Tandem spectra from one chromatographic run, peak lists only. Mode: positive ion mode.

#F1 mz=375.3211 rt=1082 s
107.088/29%
125.002/39%
134.957/60%
152.982/25%
155.101/23%
170.138/24%
172.049/68%
188.067/100%
319.160/45%
357.229/21%

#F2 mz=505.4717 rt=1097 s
262.211/19%
279.194/92%
365.289/23%
421.146/28%
422.138/63%
430.259/18%
447.265/27%
461.129/72%
488.426/98%
489.366/100%

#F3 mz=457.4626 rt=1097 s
128.954/15%
130.172/6%
148.043/6%
156.147/6%
228.232/57%
229.236/100%
230.239/46%
372.143/15%
388.144/8%
447.867/6%

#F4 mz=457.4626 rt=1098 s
228.226/56%
229.217/100%
230.233/55%

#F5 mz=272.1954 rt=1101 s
158.875/22%
160.172/23%
167.110/30%
190.116/20%
213.073/41%
216.207/28%
231.094/27%
236.265/29%
237.235/53%
255.154/100%

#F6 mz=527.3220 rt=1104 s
135.011/6%
163.115/4%
191.052/82%
398.177/67%
454.158/60%
467.448/3%
469.361/4%
508.440/5%
509.443/19%
510.374/100%

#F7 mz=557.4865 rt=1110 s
330.227/73%
356.362/20%
418.348/100%
419.299/38%
472.973/35%
483.407/22%
498.604/23%
499.519/25%
539.428/38%
540.543/59%

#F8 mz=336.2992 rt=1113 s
159.999/20%
196.199/21%
212.987/19%
279.189/22%
282.116/18%
293.223/23%
294.229/16%
295.225/44%
318.251/100%
319.223/34%

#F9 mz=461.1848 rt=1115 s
234.196/29%
271.260/5%
279.072/3%
335.112/17%
349.142/4%
405.188/18%
433.151/100%
434.229/5%
443.349/8%
444.405/2%

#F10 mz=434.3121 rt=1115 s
98.984/12%
155.897/26%
157.897/100%
210.950/5%
223.978/9%
224.979/21%
300.230/43%
301.232/9%
376.261/2%
416.356/3%

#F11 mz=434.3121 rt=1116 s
280.252/13%
300.238/100%
301.192/14%
320.914/19%
322.974/58%
375.232/18%
376.363/40%
378.163/15%
416.342/72%
417.417/58%

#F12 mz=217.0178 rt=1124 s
111.071/21%
133.043/44%
155.012/63%
157.148/35%
161.075/66%
173.099/100%
175.177/50%
175.922/15%
189.104/14%
199.081/78%

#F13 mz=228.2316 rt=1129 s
85.104/4%
88.086/100%
111.146/7%
130.120/23%
137.115/7%
158.076/12%

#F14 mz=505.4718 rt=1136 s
278.199/30%
364.414/23%
424.281/8%
445.458/13%
446.471/11%
447.352/6%
469.393/12%
487.425/78%
488.368/100%
496.290/6%

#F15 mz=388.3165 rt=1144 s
111.922/100%
122.050/35%
122.145/30%
129.933/75%
300.228/99%
322.256/35%
336.954/34%
340.168/47%
370.105/31%
370.278/36%

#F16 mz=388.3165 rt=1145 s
226.233/25%
269.236/9%
273.103/9%
302.996/11%
328.241/12%
332.294/13%
343.212/8%
353.246/9%
370.264/32%
371.222/100%

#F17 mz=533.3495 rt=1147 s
413.325/22%
432.240/26%
473.472/20%
487.378/23%
488.421/100%
489.723/24%
497.470/14%
515.516/45%
516.584/14%
524.922/25%

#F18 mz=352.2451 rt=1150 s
193.157/12%
194.128/12%
228.106/6%
265.201/8%
270.318/9%
292.298/9%
293.029/13%
306.296/16%
310.350/15%
334.389/100%

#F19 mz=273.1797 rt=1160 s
135.062/100%
149.074/22%
151.174/23%
175.094/28%
177.056/19%
203.148/100%
217.122/60%
237.208/30%
245.220/26%
255.240/80%

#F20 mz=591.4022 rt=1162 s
363.342/3%
471.290/7%
491.686/3%
527.372/4%
531.648/7%
533.332/100%
546.906/4%
555.453/3%
573.457/29%
574.476/25%

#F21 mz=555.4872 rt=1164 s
278.185/9%
327.174/16%
383.246/2%
481.424/4%
495.321/3%
497.311/100%
498.328/3%
537.444/13%
538.487/6%

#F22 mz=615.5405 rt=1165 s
140.143/14%
141.147/2%
460.413/3%
461.415/2%
475.399/4%
476.403/3%
501.414/2%
502.412/7%
503.415/6%
615.539/100%

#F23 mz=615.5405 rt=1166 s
140.116/5%
460.460/10%
461.516/9%
475.471/17%
476.456/36%
501.506/6%
502.506/83%
503.487/100%
504.553/10%
598.571/4%

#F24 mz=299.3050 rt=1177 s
110.073/77%
120.897/81%
131.160/91%
178.883/100%
218.757/82%
232.974/82%
269.167/80%
290.020/95%

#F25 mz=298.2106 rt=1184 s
97.089/4%
109.048/4%
219.096/2%
220.140/5%
245.281/6%
253.208/8%
262.176/6%
263.202/11%
280.226/100%
281.235/18%

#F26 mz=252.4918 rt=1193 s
135.087/4%
142.118/6%
151.123/7%
194.153/3%
210.097/6%
211.084/14%
217.238/56%
234.236/11%
235.175/100%
236.173/8%

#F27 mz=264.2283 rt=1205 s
150.054/12%
163.094/14%
166.119/17%
175.179/30%
176.157/20%
208.107/40%
222.172/18%
242.767/18%
246.253/100%
247.094/35%

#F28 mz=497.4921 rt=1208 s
242.285/29%
243.304/54%
244.302/23%
255.271/100%
256.270/65%
412.509/8%
413.493/6%
461.482/7%
479.423/47%
480.455/25%

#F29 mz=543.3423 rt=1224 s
458.331/21%
481.268/20%
483.408/24%
485.372/47%
487.325/86%
508.492/18%
525.469/100%
526.420/89%
532.784/26%
535.003/26%

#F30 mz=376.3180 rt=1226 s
279.127/19%
293.180/9%
316.119/57%
320.116/13%
321.008/100%
333.144/9%
345.344/14%
358.276/51%
359.219/32%
360.011/13%

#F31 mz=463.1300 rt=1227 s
109.101/49%
124.937/75%
128.954/100%
150.904/32%
165.006/32%
187.987/31%
279.055/31%
352.394/32%
405.321/37%
429.365/40%

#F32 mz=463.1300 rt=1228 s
333.344/13%
378.411/9%
389.391/8%
391.368/13%
403.364/25%
420.423/9%
427.501/13%
445.209/100%
446.245/63%
455.174/13%

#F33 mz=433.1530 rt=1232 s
159.197/2%
215.156/8%
223.072/5%
245.012/6%
271.235/13%
279.147/26%
321.114/24%
335.248/100%
377.164/94%

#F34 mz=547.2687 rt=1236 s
293.260/6%
441.346/8%
487.272/11%
488.846/7%
491.235/100%
492.329/8%
511.411/12%
528.624/13%
529.496/58%
530.450/33%

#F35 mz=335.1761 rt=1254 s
123.086/9%
195.063/6%
215.129/9%
223.135/26%
243.186/56%
271.314/21%
277.338/18%
279.203/100%
299.370/22%
317.290/72%

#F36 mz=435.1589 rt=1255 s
273.274/9%
281.180/15%
320.889/11%
322.972/23%
335.268/28%
337.180/76%
377.307/11%
378.136/34%
379.128/100%
417.470/46%

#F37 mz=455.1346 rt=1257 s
215.185/18%
227.208/21%
315.098/27%
370.090/20%
375.241/28%
397.327/30%
436.432/19%
437.391/100%
438.424/41%
446.835/37%

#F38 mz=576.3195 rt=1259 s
422.960/26%
433.363/36%
435.091/31%
478.391/32%
491.191/49%
518.400/43%
557.657/26%
558.534/90%
559.333/100%
568.054/29%

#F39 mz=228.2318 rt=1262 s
74.075/26%
88.073/100%
102.138/61%
114.048/18%
128.113/37%
130.162/16%
168.184/22%
168.955/15%
173.184/16%
211.194/41%

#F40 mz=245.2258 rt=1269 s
147.028/36%
148.056/44%
161.038/57%
162.051/73%
164.109/47%
175.084/54%
176.067/100%
190.111/70%
204.148/37%
218.122/34%

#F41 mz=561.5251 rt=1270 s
245.235/5%
246.221/7%
247.227/4%
263.247/9%
264.255/15%
265.222/8%
280.268/51%
281.292/100%
282.270/56%
543.455/3%

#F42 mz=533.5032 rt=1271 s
245.155/6%
254.173/59%
263.178/14%
280.175/100%
433.249/6%
457.490/3%
488.421/5%
497.395/3%
515.484/7%
516.420/9%

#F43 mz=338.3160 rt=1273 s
212.126/32%
225.974/15%
239.950/59%
265.260/19%
268.823/17%
278.293/18%
280.230/26%
296.317/37%
320.352/100%
321.322/79%

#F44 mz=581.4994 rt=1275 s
302.230/69%
441.937/38%
486.201/27%
521.424/82%
523.519/34%
525.375/49%
562.929/24%
563.653/74%
564.612/91%
581.507/100%

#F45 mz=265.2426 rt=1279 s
95.078/6%
110.084/7%
123.069/7%
150.114/10%
151.141/7%
164.118/7%
166.196/6%
245.275/11%
246.260/35%
247.265/100%

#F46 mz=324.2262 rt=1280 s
123.093/14%
254.282/24%
264.329/11%
265.244/22%
266.209/15%
282.261/23%
288.335/20%
289.296/10%
306.284/100%
307.342/47%

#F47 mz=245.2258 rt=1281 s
121.016/27%
132.991/46%
135.014/28%
147.012/62%
149.053/43%
161.053/89%
163.072/53%
175.077/100%
189.111/77%
217.224/40%

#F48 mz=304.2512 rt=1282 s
149.025/2%
163.166/3%
177.187/3%
189.145/6%
203.206/7%
220.163/2%
269.247/21%
286.318/11%
287.261/100%

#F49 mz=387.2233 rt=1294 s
107.967/100%
134.110/2%
168.053/6%
183.062/4%
195.098/3%
255.119/5%
302.245/60%
376.328/3%

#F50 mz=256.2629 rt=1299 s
124.052/5%
143.108/4%
157.962/5%
179.217/4%
196.110/5%
219.261/11%
220.267/6%
225.868/4%
238.261/39%
239.221/100%

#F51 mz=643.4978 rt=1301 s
140.107/7%
377.253/28%
402.262/5%
445.316/100%
475.314/9%
489.378/39%
501.377/6%
531.376/58%
557.440/25%
643.501/57%

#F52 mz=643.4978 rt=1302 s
378.242/5%
445.353/11%
475.344/3%
489.470/2%
501.435/3%
531.395/100%
557.418/12%

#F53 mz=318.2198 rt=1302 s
120.926/100%

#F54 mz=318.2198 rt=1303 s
110.997/19%
114.985/17%
222.193/22%
251.199/23%
263.119/42%
268.142/21%
276.291/17%
283.154/22%
300.100/100%
301.280/97%

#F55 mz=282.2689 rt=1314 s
245.230/4%
246.221/7%
247.201/42%
264.246/16%
265.206/100%

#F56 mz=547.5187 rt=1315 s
245.265/8%
263.247/9%
268.255/43%
280.262/100%
511.762/3%
512.578/2%
529.547/13%
530.575/9%
547.519/5%

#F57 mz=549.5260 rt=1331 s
263.315/11%
264.272/15%
268.262/24%
269.298/37%
270.332/20%
280.313/51%
281.284/100%
282.282/57%
464.371/8%
531.514/17%

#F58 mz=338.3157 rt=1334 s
97.101/46%
101.021/36%
121.101/39%
128.106/36%
128.953/100%
156.139/47%
180.101/38%
247.187/38%
296.332/84%
320.275/41%

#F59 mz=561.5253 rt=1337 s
246.227/8%
263.301/11%
264.152/14%
265.259/5%
280.243/51%
281.243/100%
282.221/46%
501.466/6%
543.443/15%
544.476/12%

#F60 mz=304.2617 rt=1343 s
125.078/2%
174.100/3%
201.127/23%
202.131/53%
220.140/6%
221.771/2%
260.164/2%
274.092/2%
287.236/5%
304.258/100%

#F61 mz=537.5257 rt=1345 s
234.279/2%
252.255/3%
268.267/53%
269.255/100%
270.256/50%
479.408/2%
504.294/2%
519.581/9%
520.311/7%
521.268/3%

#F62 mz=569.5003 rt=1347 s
483.770/28%
484.655/22%
506.438/21%
511.567/24%
525.356/31%
533.264/21%
551.396/87%
552.502/100%
553.629/37%
561.319/32%

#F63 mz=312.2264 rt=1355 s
108.995/1%
109.101/1%
115.920/1%
128.953/3%
248.853/1%
252.041/1%
253.892/2%
270.279/6%
294.280/1%
312.227/100%

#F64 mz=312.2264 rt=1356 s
125.127/9%
151.095/4%
210.104/7%
234.168/6%
267.254/13%
276.178/13%
277.243/19%
281.345/4%
294.233/100%
295.240/40%

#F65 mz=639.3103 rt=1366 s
337.023/5%
338.027/5%
393.086/7%
394.089/13%
395.091/11%
526.184/17%
527.186/39%
582.245/24%
583.248/100%
639.311/10%

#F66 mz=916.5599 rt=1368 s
337.024/2%
393.086/7%
525.180/23%
581.243/100%
637.306/31%

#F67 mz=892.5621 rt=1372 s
147.117/3%
239.047/2%
256.263/18%
295.110/2%
337.024/17%
393.086/28%
469.117/9%
525.180/53%
581.243/100%
637.306/9%

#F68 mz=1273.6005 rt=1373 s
469.245/3%
525.256/15%
581.321/47%
637.389/100%

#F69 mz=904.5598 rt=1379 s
268.263/3%
337.024/2%
393.086/6%
525.180/22%
581.242/100%
637.305/29%

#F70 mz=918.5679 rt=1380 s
393.087/8%
525.184/13%
526.184/24%
527.186/16%
581.242/46%
582.245/100%
583.248/93%
637.306/9%
638.308/33%
639.311/34%

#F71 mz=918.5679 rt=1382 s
280.257/6%
281.272/6%
581.411/2%
582.375/4%
583.319/4%
637.426/32%
638.413/87%
639.406/100%

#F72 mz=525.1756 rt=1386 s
141.070/9%
227.048/7%
239.048/38%
283.110/6%
337.025/10%
393.088/5%
413.056/13%
469.119/79%
470.122/18%
525.182/100%

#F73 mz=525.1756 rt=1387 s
238.899/3%
283.714/4%
295.689/14%
313.735/4%
337.686/7%
393.697/4%
412.901/4%
468.969/100%

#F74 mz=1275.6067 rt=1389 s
469.249/3%
525.297/16%
526.271/16%
527.337/6%
581.336/33%
582.357/44%
583.344/21%
637.446/60%
638.449/100%
639.434/56%

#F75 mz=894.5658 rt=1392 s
582.312/3%
583.343/2%
637.438/24%
638.396/78%
639.365/100%
659.446/3%

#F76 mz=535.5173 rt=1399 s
245.187/4%
256.289/16%
263.190/9%
268.199/5%
280.212/100%
281.079/3%
503.147/5%
517.492/10%
518.444/6%
519.187/14%

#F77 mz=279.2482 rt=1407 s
248.724/2%
279.250/100%

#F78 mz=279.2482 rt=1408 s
109.119/34%
123.110/35%
165.204/18%
167.044/27%
181.161/25%
205.199/24%
219.194/17%
223.208/24%
243.268/100%
262.263/89%

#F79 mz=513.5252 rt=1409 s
138.132/2%
256.263/51%
257.267/100%
258.270/52%
381.456/2%
430.475/2%
471.028/2%
497.217/2%

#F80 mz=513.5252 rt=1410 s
256.251/49%
257.240/100%
258.237/49%

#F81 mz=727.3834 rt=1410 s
186.096/3%
369.182/11%
375.679/4%
440.307/3%
542.523/4%
557.197/4%
613.267/37%
669.330/100%
707.300/4%
727.385/22%

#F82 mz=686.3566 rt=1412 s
430.129/3%
431.102/10%
669.331/100%

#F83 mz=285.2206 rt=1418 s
123.017/100%
147.002/34%
155.008/20%
189.097/18%
197.111/55%
201.135/15%
211.175/35%
225.144/91%
243.158/96%
267.287/80%

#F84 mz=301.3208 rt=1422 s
115.060/8%
169.021/9%
173.083/8%
185.210/10%
191.227/18%
213.095/13%
240.173/13%
253.295/8%
283.289/100%
284.219/24%

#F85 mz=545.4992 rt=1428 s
278.247/79%
290.245/100%
417.502/9%
487.362/18%
527.430/7%
528.404/4%

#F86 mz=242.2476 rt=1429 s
87.997/17%
102.105/44%
147.118/10%
181.083/20%
182.104/10%
189.145/37%
196.251/17%
207.168/18%
224.280/100%
225.228/100%

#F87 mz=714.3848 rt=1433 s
313.119/2%
369.182/17%
557.206/7%
613.268/48%
669.330/100%

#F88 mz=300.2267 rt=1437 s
207.164/2%
240.253/3%
244.222/2%
265.307/12%
272.236/3%
282.289/100%
283.280/23%

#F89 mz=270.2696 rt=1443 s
161.023/3%
171.122/5%
210.080/4%
211.149/4%
217.194/4%
224.175/3%
234.272/6%
235.227/28%
252.274/30%
253.245/100%

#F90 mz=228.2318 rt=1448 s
71.027/11%
83.110/11%
88.118/18%
102.059/19%
114.154/9%
169.111/10%
170.093/22%
182.163/15%
210.238/87%
211.162/100%

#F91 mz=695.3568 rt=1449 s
417.312/49%
571.672/44%
597.559/67%
635.375/40%
637.516/77%
651.504/24%
659.506/27%
660.334/46%
677.683/100%
678.464/50%

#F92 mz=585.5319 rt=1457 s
304.228/20%
501.304/20%
525.430/18%
526.404/29%
527.362/25%
528.221/19%
540.252/49%
567.671/100%
568.598/74%
585.524/71%

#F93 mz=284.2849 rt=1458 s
157.148/3%
164.145/3%
199.130/3%
213.190/2%
214.246/3%
247.207/7%
248.221/14%
249.224/54%
266.260/24%
267.241/100%

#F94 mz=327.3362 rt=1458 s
175.045/12%
209.074/24%
233.143/12%
243.227/14%
250.970/100%
253.231/23%
271.151/12%
299.366/14%
309.297/84%
310.350/17%

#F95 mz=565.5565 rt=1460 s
266.205/3%
267.215/2%
282.273/56%
283.261/100%
284.256/54%

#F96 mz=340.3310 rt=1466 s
209.071/7%
267.260/67%
270.283/7%
282.197/8%
284.357/12%
294.305/12%
298.328/41%
312.381/77%
322.303/100%
323.288/32%

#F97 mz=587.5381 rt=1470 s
289.326/28%
304.290/16%
306.379/100%
370.375/57%
489.382/26%
499.461/18%
529.628/18%
531.435/18%
569.535/76%
570.590/47%

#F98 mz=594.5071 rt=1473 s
245.226/9%
263.237/25%
264.181/8%
265.252/7%
280.263/17%
282.279/35%
313.235/100%
344.193/43%
346.208/94%
362.203/9%

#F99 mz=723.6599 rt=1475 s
156.157/6%
301.252/100%
301.755/28%
441.886/10%
577.519/6%
603.535/8%
625.512/7%
656.714/5%
694.341/10%
698.720/5%

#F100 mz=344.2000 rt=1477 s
105.967/23%
189.060/8%
218.183/38%
280.333/34%
287.116/9%
301.212/21%
326.358/100%
327.299/15%
340.258/11%
342.371/8%

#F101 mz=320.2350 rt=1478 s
205.999/83%
229.924/100%
274.306/86%

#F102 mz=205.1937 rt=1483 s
81.042/8%
93.060/9%
95.061/20%
107.036/29%
109.081/22%
121.041/67%
123.075/28%
135.042/100%
149.088/89%
163.104/38%

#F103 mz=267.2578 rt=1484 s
81.087/7%
95.121/9%
97.120/10%
109.068/7%
111.123/10%
123.049/8%
152.159/11%
164.135/11%
248.263/100%
249.269/57%

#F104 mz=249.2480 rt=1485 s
122.070/41%
135.994/100%
137.026/45%
150.156/94%
151.071/57%
164.080/50%
165.201/65%
178.093/57%
179.086/58%
193.185/72%

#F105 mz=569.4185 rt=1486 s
285.336/7%
288.309/100%
311.261/3%
441.366/2%
481.341/4%
509.612/7%
525.365/3%
551.005/3%
551.687/17%
552.634/3%

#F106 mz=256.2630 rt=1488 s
102.099/17%
109.130/21%
112.095/5%
157.071/6%
158.199/9%
196.132/7%
220.222/19%
228.210/17%
238.238/28%
239.222/100%

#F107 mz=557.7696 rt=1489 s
369.317/20%
416.971/31%
418.235/28%
460.382/24%
505.537/33%
522.421/31%
523.467/22%
539.563/89%
540.515/100%
541.597/36%

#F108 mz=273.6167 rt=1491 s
161.061/23%
177.165/21%
191.153/24%
197.055/22%
202.110/23%
229.094/23%
233.106/29%
255.274/100%
256.175/67%
257.158/65%

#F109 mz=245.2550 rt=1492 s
133.049/64%
147.126/100%
149.135/49%
151.136/20%
161.096/96%
163.197/36%
175.094/69%
189.166/66%
203.186/38%
227.245/48%

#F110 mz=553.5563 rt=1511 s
266.223/3%
270.261/29%
271.254/58%
272.265/28%
282.289/51%
283.257/100%
284.264/60%
535.578/4%

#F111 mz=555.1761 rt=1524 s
271.307/18%
272.309/22%
282.326/20%
284.310/27%
470.214/15%
495.336/31%
497.530/14%
536.576/41%
537.504/100%
538.490/43%

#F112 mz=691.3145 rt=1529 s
387.256/37%
409.296/41%
420.279/48%
463.550/43%
603.709/39%
607.257/55%
629.711/46%
631.615/74%
672.838/40%
673.658/100%

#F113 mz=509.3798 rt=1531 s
228.214/29%
282.290/42%
368.682/14%
391.435/14%
435.417/13%
437.476/19%
446.451/14%
449.392/39%
491.444/100%
492.448/14%

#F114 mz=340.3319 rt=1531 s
95.085/44%
102.091/20%
128.954/37%
159.156/12%
229.248/16%
280.301/17%
281.285/44%
295.299/28%
312.325/79%
322.309/100%

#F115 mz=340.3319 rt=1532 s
248.284/9%
267.275/5%
269.184/54%
281.298/6%
287.203/17%
305.346/5%
309.365/17%
312.351/20%
322.335/100%
323.336/50%

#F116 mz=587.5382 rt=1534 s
91.114/10%
99.907/10%
108.961/11%
185.148/10%
246.736/10%
318.170/13%
322.060/10%
345.911/11%
469.821/11%
531.264/100%

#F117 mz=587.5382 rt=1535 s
282.335/16%
306.012/32%
502.297/14%
513.424/12%
531.329/100%
532.295/32%
569.514/36%
570.580/17%
571.513/11%
572.166/11%

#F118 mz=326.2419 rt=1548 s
111.064/3%
250.930/15%
266.059/4%
267.310/6%
280.245/8%
281.280/5%
294.347/6%
298.286/100%
308.307/75%
309.320/21%

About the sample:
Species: Homo sapiens
Acquired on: LTQ Orbitrap Velos
Time: 18 hours
Method: lipidomics, positive mode
Material: Calu-3 2B4 cells
Treatment: MERS-CoV delta4b mutant infection
Dataset: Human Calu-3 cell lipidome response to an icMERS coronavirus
